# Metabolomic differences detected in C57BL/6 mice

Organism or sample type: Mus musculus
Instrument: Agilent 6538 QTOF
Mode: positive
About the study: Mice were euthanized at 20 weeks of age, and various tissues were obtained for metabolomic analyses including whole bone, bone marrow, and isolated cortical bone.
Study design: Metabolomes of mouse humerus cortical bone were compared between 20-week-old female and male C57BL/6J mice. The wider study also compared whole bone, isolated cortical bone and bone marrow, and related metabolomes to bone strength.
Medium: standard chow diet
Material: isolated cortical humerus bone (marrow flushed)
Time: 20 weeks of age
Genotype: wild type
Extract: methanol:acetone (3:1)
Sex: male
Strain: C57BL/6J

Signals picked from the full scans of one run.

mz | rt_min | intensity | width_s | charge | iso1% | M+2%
113.939 | 5.59 | 3.7e3 | 11 | - | - | -
460.270 | 5.59 | 3.3e3 | 14 | - | - | -
240.963 | 5.59 | 3.0e3 | 20 | - | - | -
513.121 | 5.59 | 2.7e3 | 14 | - | - | -
543.113 | 5.59 | 2.5e3 | 11 | - | - | -
525.078 | 5.59 | 2.4e3 | 11 | - | - | -
555.068 | 5.59 | 2.2e3 | 8 | - | - | -
707.135 | 5.59 | 2.2e3 | 11 | - | - | -
551.044 | 5.59 | 1.6e3 | 12 | - | - | -
550.040 | 5.59 | 1.6e3 | 11 | - | - | -
442.969 | 5.59 | 1.5e3 | 11 | - | - | -
371.038 | 5.61 | 1.2e4 | 11 | - | - | -
369.038 | 5.61 | 6.6e3 | 10 | 1 | 30 | -
273.115 | 5.61 | 6.4e3 | 19 | - | - | -
351.057 | 5.61 | 4.9e3 | 15 | - | - | -
375.062 | 5.61 | 4.3e3 | 16 | - | - | -
238.965 | 5.61 | 4.2e3 | 22 | - | - | -
333.042 | 5.61 | 3.6e3 | 14 | - | - | -
345.068 | 5.61 | 3.6e3 | 16 | - | - | -
469.772 | 5.61 | 2.8e3 | 10 | 2 | 61 | -
361.269 | 5.61 | 2.7e3 | 10 | - | - | -
519.150 | 5.61 | 2.1e3 | 11 | - | - | -
549.046 | 5.61 | 2.1e3 | 12 | - | - | -
326.003 | 5.61 | 2.0e3 | 7 | - | - | -
906.347 | 5.61 | 1.9e3 | 8 | - | - | -
657.354 | 5.61 | 1.7e3 | 11 | - | - | -
353.053 | 5.61 | 1.4e3 | 8 | - | - | -
693.120 | 5.61 | 1.4e3 | 7 | - | - | -
349.059 | 5.63 | 1.3e4 | 14 | - | - | -
147.075 | 5.63 | 1.2e4 | 16 | - | - | -
921.509 | 5.63 | 1.2e4 | 11 | 1 | 50 | 17
347.061 | 5.63 | 9.3e3 | 14 | - | - | -
235.163 | 5.63 | 8.7e3 | 19 | - | - | -
159.003 | 5.63 | 8.5e3 | 16 | - | - | -
359.084 | 5.63 | 8.4e3 | 15 | - | - | -
527.136 | 5.63 | 6.3e3 | 12 | - | - | -
728.274 | 5.63 | 5.5e3 | 10 | - | - | -
937.487 | 5.63 | 5.3e3 | 10 | - | - | -
508.272 | 5.63 | 5.3e3 | 14 | 1 | 43 | -
582.202 | 5.63 | 4.6e3 | 11 | - | - | -
480.742 | 5.63 | 4.6e3 | 10 | - | - | -
236.969 | 5.63 | 4.4e3 | 18 | - | - | -
226.152 | 5.63 | 4.0e3 | 52 | - | - | -
750.259 | 5.63 | 3.8e3 | 10 | - | - | -
537.092 | 5.63 | 3.6e3 | 14 | - | - | -
618.178 | 5.63 | 3.6e3 | 14 | - | - | -
754.274 | 5.63 | 2.6e3 | 7 | - | - | -
918.302 | 5.63 | 2.2e3 | 8 | - | - | -
339.284 | 5.63 | 1.9e3 | 12 | - | - | -
582.311 | 5.63 | 1.9e3 | 16 | - | - | -
695.264 | 5.63 | 1.6e3 | 10 | - | - | -
719.096 | 5.63 | 1.5e3 | 10 | - | - | -
285.165 | 5.63 | 1.4e3 | 7 | - | - | -
570.247 | 5.66 | 1.1e4 | 11 | 1 | 40 | 16
1051.566 | 5.66 | 9.2e3 | 10 | 1 | 70 | 37
530.319 | 5.66 | 7.8e3 | 12 | 1 | 26 | -
369.045 | 5.66 | 6.5e3 | 14 | - | - | -
180.095 | 5.66 | 6.3e3 | 14 | - | - | -
586.220 | 5.66 | 5.7e3 | 14 | - | - | -
726.277 | 5.66 | 5.3e3 | 11 | - | - | -
508.280 | 5.66 | 4.6e3 | 12 | - | - | -
616.182 | 5.66 | 4.4e3 | 11 | - | - | -
539.092 | 5.66 | 4.0e3 | 12 | 1 | 33 | 50
738.295 | 5.66 | 3.4e3 | 11 | - | - | -
1073.543 | 5.66 | 3.1e3 | 10 | 1 | 56 | -
142.069 | 5.66 | 2.4e3 | 12 | - | - | -
707.144 | 5.66 | 2.3e3 | 10 | - | - | -
553.062 | 5.66 | 2.3e3 | 11 | - | - | -
727.270 | 5.66 | 2.2e3 | 5 | - | - | -
874.339 | 5.66 | 1.8e3 | 8 | - | - | -
613.018 | 5.66 | 1.8e3 | 8 | - | - | -
752.260 | 5.66 | 1.7e3 | 10 | - | - | -
916.555 | 5.66 | 1.7e3 | 5 | - | - | -
433.019 | 5.66 | 1.6e3 | 16 | - | - | -
1029.575 | 5.66 | 1.5e3 | 10 | - | - | -
272.178 | 5.66 | 1.4e3 | 12 | - | - | -
358.248 | 5.68 | 5.9e3 | 15 | 1 | 31 | -
688.339 | 5.68 | 3.4e3 | 10 | 1 | 47 | -
260.948 | 5.68 | 3.3e3 | 16 | - | - | -
1007.595 | 5.68 | 3.2e3 | 8 | 1 | 60 | -
748.250 | 5.68 | 2.5e3 | 11 | - | - | -
483.790 | 5.68 | 2.3e3 | 10 | - | - | -
309.171 | 5.68 | 2.1e3 | 11 | - | - | -
1005.581 | 5.68 | 2.1e3 | 7 | - | - | -
1027.564 | 5.68 | 1.9e3 | 8 | 1 | 77 | -
1003.564 | 5.68 | 1.8e3 | 8 | - | - | -
189.120 | 5.68 | 1.5e3 | 11 | - | - | -
500.267 | 5.70 | 8.5e3 | 12 | 1 | 26 | -
524.265 | 5.70 | 7.0e3 | 14 | 1 | 41 | -
341.299 | 5.70 | 4.0e3 | 12 | 1 | 26 | -
337.270 | 5.70 | 3.2e3 | 11 | - | - | -
520.275 | 5.70 | 2.6e3 | 8 | - | - | -
219.940 | 5.70 | 2.0e3 | 15 | - | - | -
540.240 | 5.70 | 1.7e3 | 10 | - | - | -
979.565 | 5.70 | 1.6e3 | 5 | - | - | -
182.052 | 5.72 | 4.9e3 | 12 | - | - | -
313.269 | 5.72 | 3.8e3 | 11 | - | - | -
308.114 | 5.72 | 3.0e3 | 16 | - | - | -
506.314 | 5.72 | 2.3e3 | 11 | - | - | -
516.238 | 5.72 | 2.0e3 | 8 | - | - | -
